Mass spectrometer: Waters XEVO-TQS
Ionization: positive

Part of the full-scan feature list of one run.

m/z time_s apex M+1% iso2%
395.817 404 1.3e8 - -
395.060 404 1.3e8 - -
395.880 404 1.3e8 79 -
395.438 404 1.3e8 - -
395.754 404 1.3e8 - -
395.691 404 1.3e8 - -
395.186 404 1.3e8 - -
395.502 404 1.3e8 - -
395.249 404 1.3e8 - -
395.627 404 1.3e8 - -
395.565 404 1.3e8 - -
396.321 404 1.3e8 - -
395.375 404 1.2e8 - -
450.384 404 1.1e8 - -
283.461 404 6.1e7 - -
415.413 406 1.3e8 - -
396.258 406 1.3e8 - -
283.272 406 1.3e8 - -
303.564 406 1.3e8 - -
436.459 406 1.3e8 - -
303.501 406 1.2e8 - -
415.476 406 1.2e8 - -
435.388 406 1.2e8 - -
454.417 406 1.2e8 - -
150.044 406 1.1e8 - -
432.993 406 1.1e8 - -
432.867 406 1.1e8 63 -
433.056 406 1.1e8 - -
432.930 406 1.1e8 - -
150.107 406 1.1e8 - -
149.981 406 1.1e8 - -
433.119 406 1.0e8 - -
433.182 406 1.0e8 - -
432.804 406 1.0e8 82 -
432.678 406 9.9e7 - -
432.741 406 9.8e7 - -
149.728 406 9.6e7 - -
149.791 406 9.6e7 - -
432.615 406 9.4e7 - -
433.245 406 9.4e7 - -
432.552 406 9.0e7 - -
432.489 406 8.4e7 - -
320.956 408 1.3e8 - -
321.019 408 1.3e8 - -
321.082 408 1.3e8 - -
320.704 408 1.3e8 - -
320.830 408 1.3e8 - -
321.145 408 1.3e8 - -
320.893 408 1.3e8 - -
321.208 408 1.3e8 - -
114.370 408 1.3e8 - -
320.641 408 1.3e8 - -
320.767 408 1.3e8 - -
72.013 408 1.2e8 - -
72.076 408 1.2e8 - -
72.139 408 1.2e8 - -
72.202 408 1.2e8 - -
113.487 408 1.2e8 - -
71.950 408 1.2e8 - -
321.271 408 1.2e8 66 -
71.887 408 1.2e8 - -
71.824 408 1.2e8 - -
71.698 408 1.1e8 - -
72.265 408 1.1e8 - -
149.917 408 1.1e8 - -
71.761 408 1.1e8 - -
150.170 408 1.1e8 - -
132.900 408 1.1e8 - -
150.233 408 1.1e8 - -
149.854 408 1.0e8 - -
84.872 408 1.0e8 - -
85.061 408 1.0e8 - -
84.935 408 9.8e7 - -
84.998 408 9.8e7 - -
85.124 408 9.8e7 - -
132.837 408 9.7e7 - -
150.296 408 9.7e7 - -
85.187 408 9.7e7 - -
303.438 408 9.6e7 - -
84.809 408 9.5e7 - -
132.711 408 9.5e7 - -
132.774 408 9.4e7 - -
71.635 408 9.1e7 - -
132.522 408 8.9e7 - -
322.027 408 8.8e7 - -
149.665 408 8.8e7 - -
85.250 408 8.8e7 - -
321.964 408 8.7e7 - -
132.648 408 8.6e7 - -
84.746 408 8.5e7 - -
321.901 408 8.4e7 - -
149.602 408 8.2e7 - -
72.328 408 8.2e7 - -
84.683 408 8.1e7 - -
321.838 408 8.1e7 - -
392.036 408 8.1e7 - -
392.099 408 8.0e7 - -
391.784 408 7.9e7 - -
391.910 408 7.8e7 - -
392.162 408 7.8e7 - -
71.572 408 7.7e7 - -
392.225 408 7.6e7 - -
150.359 408 6.9e7 - -
191.199 412 1.3e8 - -
191.262 412 1.3e8 - -
191.136 412 1.3e8 - -
190.947 412 1.3e8 - -
191.010 412 1.2e8 - -
191.073 412 1.2e8 - -
190.884 412 1.2e8 - -
190.821 412 1.2e8 - -
191.325 412 1.1e8 - -
190.695 412 1.1e8 - -
190.758 412 1.1e8 - -
190.632 412 1.0e8 - -
221.261 412 8.2e7 - -
221.009 414 8.3e7 - -
221.135 414 8.1e7 - -
303.059 416 1.3e8 - -
302.933 416 1.3e8 - -
303.185 416 1.3e8 - -
302.996 416 1.3e8 - -
302.870 416 1.3e8 - -
301.421 416 1.3e8 - -
303.122 416 1.3e8 - -
303.248 416 1.3e8 - -
302.807 416 1.3e8 - -
302.744 416 1.2e8 - -
359.647 416 1.2e8 - -
300.413 416 1.2e8 - -
302.681 416 1.2e8 - -
303.311 416 1.2e8 - -
302.618 416 1.1e8 - -
302.555 416 1.1e8 - -
331.606 416 1.1e8 - -
302.492 416 9.3e7 - -
303.375 416 9.0e7 - -
323.036 416 8.6e7 - -
322.973 416 8.1e7 - -
322.847 416 8.0e7 - -
323.099 416 7.9e7 - -
323.162 416 7.9e7 - -
323.225 416 7.9e7 - -
322.910 416 7.8e7 - -
323.288 416 7.3e7 - -
394.871 418 1.3e8 - -
395.312 418 1.3e8 - -
244.263 418 1.3e8 - -
244.074 418 1.2e8 - -
244.200 418 1.2e8 - -
244.137 418 1.2e8 - -
244.011 418 1.2e8 - -
243.948 418 1.2e8 - -
243.885 418 1.2e8 - -
243.822 418 1.1e8 - -
243.759 418 1.1e8 - -
244.326 418 1.1e8 - -
243.696 418 9.7e7 - -
243.633 418 9.6e7 - -
394.493 418 9.6e7 - -
244.767 420 1.3e8 - -
244.578 420 1.3e8 - -
244.641 420 1.3e8 - -
244.704 420 1.3e8 - -
245.272 420 1.3e8 - -
333.622 420 1.3e8 - -
377.543 420 1.2e8 - -
245.335 420 1.2e8 - -
244.515 420 1.1e8 - -
376.409 420 1.0e8 - -
377.606 420 1.0e8 - -
333.685 420 9.7e7 - -
378.236 420 8.9e7 - -
378.110 420 8.8e7 - -
377.795 420 8.5e7 - -
378.362 420 7.1e7 - -
245.398 422 1.1e8 - -
318.372 422 1.0e8 - -
393.359 424 1.3e8 - -
174.371 424 1.3e8 - -
247.351 424 1.3e8 - -
265.438 424 1.3e8 - -
393.422 424 1.3e8 - -
228.382 424 1.3e8 - -
173.489 424 1.1e8 - -
210.106 424 1.0e8 - -
265.501 424 1.0e8 - -
247.414 424 1.0e8 - -
392.414 424 9.9e7 - -
210.169 424 9.7e7 - -
209.917 424 8.8e7 - -
174.434 424 8.6e7 - -
265.564 424 8.0e7 - -
280.436 426 1.2e8 - -
227.500 426 1.2e8 - -
89.536 430 9.9e7 - -
134.098 430 3.8e7 - -
90.418 430 3.6e7 - -
134.035 430 3.5e7 - -
133.846 430 3.3e7 - -
133.657 430 3.0e7 - -
89.662 432 1.3e8 - -
90.292 432 1.3e8 - -
89.599 432 1.2e8 - -
90.355 432 1.1e8 - -
133.467 432 6.5e7 - -
134.224 432 3.8e7 - -
134.161 432 3.7e7 - -
133.909 432 3.6e7 - -
133.972 432 3.5e7 - -
134.287 432 3.5e7 - -
133.783 432 3.3e7 - -
133.720 432 3.2e7 - -
133.404 434 1.3e8 - -
131.451 436 1.0e8 - -
448.053 438 9.3e7 - -
282.453 440 8.7e7 - -
348.809 442 1.3e8 - -
348.935 442 1.3e8 - -
349.061 442 1.3e8 - -
348.998 442 1.3e8 - -
349.124 442 1.3e8 - -
349.187 442 1.3e8 - -
318.435 442 1.3e8 - -
348.872 442 1.3e8 - -
348.746 442 1.3e8 - -
349.250 442 1.3e8 - -
319.444 442 1.3e8 50 -
348.683 442 1.2e8 - -
349.313 442 1.2e8 - -
348.620 442 1.2e8 - -
348.557 442 1.1e8 - -
319.507 442 9.7e7 - -
169.834 442 8.7e7 - -
169.645 442 7.8e7 - -
320.011 442 6.5e7 - -
302.933 442 6.3e7 - -
302.681 442 5.7e7 - -
302.618 442 5.4e7 - -
377.165 444 1.3e8 - -
377.102 444 1.3e8 - -
376.976 444 1.3e8 52 -
376.850 444 1.3e8 - -
376.787 444 1.3e8 - -
376.913 444 1.3e8 69 -
377.228 444 1.3e8 - -
376.724 444 1.3e8 - -
376.661 444 1.2e8 - -
377.291 444 1.2e8 - -
376.598 444 1.1e8 - -
377.354 444 1.1e8 - -
303.059 444 6.6e7 - -
320.137 444 6.6e7 - -
302.996 444 6.4e7 - -
320.074 444 6.4e7 - -
320.200 444 6.2e7 - -
303.122 444 6.1e7 - -
320.263 444 6.0e7 - -
303.185 444 6.0e7 - -
302.870 444 5.9e7 - -
303.248 444 5.7e7 - -
302.807 444 5.5e7 - -
323.099 444 5.5e7 - -
302.744 444 5.4e7 - -
323.225 444 5.2e7 - -
303.311 444 5.0e7 - -
322.784 444 4.9e7 - -
377.039 446 1.3e8 - -
378.488 446 1.3e8 - -
376.535 446 1.0e8 - -
376.472 446 8.6e7 - -
431.166 446 7.6e7 77 -
430.851 446 7.5e7 - -
394.367 448 1.3e8 71 -
393.611 448 1.3e8 - -
393.548 448 1.3e8 - -
394.430 448 1.2e8 74 -
394.493 448 1.2e8 80 -
246.469 448 1.1e8 - -
84.115 448 1.1e8 - -
413.775 448 1.1e8 - -
83.989 448 1.0e8 - -
83.926 448 1.0e8 - -
84.178 448 1.0e8 - -
84.052 448 1.0e8 - -
393.485 448 1.0e8 - -
83.863 448 9.8e7 - -
395.123 448 9.7e7 - -
395.186 448 9.6e7 - -
395.060 448 9.6e7 - -
395.249 448 9.5e7 - -
84.241 448 9.1e7 - -
83.737 448 9.0e7 - -
83.674 448 8.9e7 - -
83.800 448 8.8e7 - -
395.312 448 8.2e7 - -
430.977 448 8.1e7 79 -
431.040 448 8.1e7 73 -
430.914 448 7.8e7 - -
431.103 448 7.7e7 75 -
84.304 448 7.6e7 - -
431.229 448 7.6e7 74 -
430.788 448 7.6e7 - -
430.725 448 7.5e7 - -
83.611 448 7.4e7 - -
431.418 448 7.4e7 81 -
305.013 448 7.3e7 - -
431.292 448 7.3e7 80 -
305.202 448 7.2e7 - -
305.076 448 7.1e7 - -
431.355 448 6.9e7 83 -
430.662 448 6.6e7 - -
430.599 448 6.5e7 - -
432.048 448 6.1e7 - -
430.536 448 5.9e7 - -
436.207 448 5.8e7 - -
435.892 448 5.8e7 - -
436.081 448 5.7e7 - -
435.955 448 5.6e7 - -
436.144 448 5.6e7 - -
436.270 448 5.4e7 - -
435.703 448 5.3e7 - -
435.766 448 4.9e7 - -
413.649 450 1.2e8 - -
414.090 450 1.1e8 - -
414.153 450 1.1e8 - -
414.027 450 1.0e8 - -
413.901 450 1.0e8 - -
431.985 450 6.1e7 - -
432.174 450 6.0e7 - -
432.111 450 6.0e7 - -
432.237 450 5.6e7 - -
452.022 452 7.1e7 - -
452.085 452 7.0e7 - -
452.148 452 6.9e7 - -
452.211 452 6.4e7 - -
318.372 452 6.3e7 - -
451.140 454 1.3e8 49 -
450.825 454 1.3e8 86 -
450.888 454 1.3e8 79 -
451.077 454 1.3e8 49 -
450.762 454 1.3e8 47 -
450.699 454 1.3e8 47 -
450.510 454 1.3e8 - -
450.636 454 1.3e8 - -
450.573 454 1.3e8 - -
451.266 454 1.3e8 49 -
358.072 454 7.0e7 - -
391.910 454 6.9e7 - -
358.198 454 6.9e7 - -
392.099 454 6.8e7 - -
358.135 454 6.7e7 - -
357.883 454 6.6e7 - -
392.225 454 6.6e7 - -
357.946 454 6.5e7 - -
391.973 454 6.4e7 - -
392.162 454 6.4e7 - -
358.009 454 6.3e7 - -
391.721 454 6.2e7 - -
357.820 454 6.1e7 - -
391.784 454 5.9e7 - -
155.086 454 4.8e7 - -
409.490 456 1.3e8 58 -
410.057 456 8.4e7 - -
410.246 456 7.9e7 - -
410.120 456 7.8e7 - -
410.309 456 7.0e7 - -
410.372 456 6.1e7 - -
95.146 456 4.9e7 - -
258.443 460 1.1e8 - -
264.745 462 1.3e8 - -
301.862 462 9.5e7 - -
301.925 462 9.4e7 - -
301.736 462 9.0e7 - -
301.673 462 8.8e7 - -
301.799 462 8.4e7 - -
265.438 462 8.4e7 - -
260.774 462 6.1e7 - -
265.312 464 1.3e8 - -
449.439 464 1.3e8 - -
265.375 466 1.3e8 - -
301.988 466 9.8e7 - -
302.177 466 9.3e7 - -
260.585 466 8.5e7 - -
301.610 466 7.7e7 - -
301.547 466 7.3e7 - -
261.215 466 7.2e7 - -
302.303 466 7.0e7 - -
261.279 466 6.9e7 - -
301.484 466 6.8e7 - -
302.051 468 9.7e7 - -
302.114 468 9.5e7 - -
302.240 468 8.7e7 - -
260.963 468 7.7e7 - -
261.152 468 7.4e7 - -
261.089 468 7.4e7 - -
260.648 468 7.3e7 - -
261.026 468 7.1e7 - -
260.900 468 6.7e7 - -
260.837 468 6.3e7 - -
